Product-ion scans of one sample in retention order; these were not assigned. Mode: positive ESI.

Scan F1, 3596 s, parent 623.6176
Abundant | 565.6347, 605.6902
Less abundant | 567.3207, 604.7048, 606.6300
Low abundance | 282.2410

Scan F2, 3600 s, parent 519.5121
Abundant | 95.0854, 97.1010, 109.1010, 111.1167, 123.1166, 137.1322, 151.1478, 183.1375
Less abundant | 165.1633, 501.5020

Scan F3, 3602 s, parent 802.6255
Abundant | 184.0378, 759.6276
Less abundant | 414.3610, 661.6996, 679.7050
Low abundance | 184.9275, 640.7775, 743.6470, 760.3070, 784.8036

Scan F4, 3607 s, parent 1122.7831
Abundant | 309.3214, 1105.1127
Less abundant | 283.3356, 339.3814, 485.4533, 546.3152, 738.7312, 951.6171, 1086.6389, 1091.0804

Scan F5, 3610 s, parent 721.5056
Abundant | 184.0644
Less abundant | 579.6689, 580.7297
Low abundance | 185.0994

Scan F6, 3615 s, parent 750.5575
Abundant | 184.0601, 364.3030, 387.3498, 390.2956, 392.3569, 732.7490
Less abundant | 359.3355, 361.3145, 609.6793, 707.7380

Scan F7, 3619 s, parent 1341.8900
Abundant | 683.6710, 705.6433, 761.9509, 888.8085, 926.9370, 1264.0267, 1266.1339, 1267.9609, 1282.0854, 1306.1781

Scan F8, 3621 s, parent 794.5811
Abundant | 183.9803, 653.6360, 735.5236
Less abundant | 264.2260, 614.7826, 776.7128
Low abundance | 378.2626, 632.7513, 751.6460

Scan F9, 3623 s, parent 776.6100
Abundant | 184.0574, 392.3510
Less abundant | 385.3293, 591.6409, 652.7201, 733.6487, 758.7214
Low abundance | 185.0023, 390.3181

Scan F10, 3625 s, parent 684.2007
Abundant | 221.0841, 341.0172, 355.0696, 359.0277, 429.0882
Less abundant | 149.0446, 225.0425, 239.0946, 285.0091, 299.0612

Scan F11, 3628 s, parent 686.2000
Abundant | 149.0447, 221.0841, 225.0427, 341.0171, 343.0152, 355.0696, 357.0672, 359.0280, 360.0282, 361.0254

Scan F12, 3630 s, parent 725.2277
Abundant | 364.2416
Less abundant | 361.2559, 365.2901, 601.6355, 627.6559, 665.5833, 666.5735, 681.7157, 706.6768, 707.6704

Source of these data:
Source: Homo sapiens
MS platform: LTQ Orbitrap Velos
Sample: method: lipidomics LC-MS/MS, HSST3 column, positive mode; time: 48 h; treatment: icMERS-CoV infection; material: primary lung fibroblasts
Data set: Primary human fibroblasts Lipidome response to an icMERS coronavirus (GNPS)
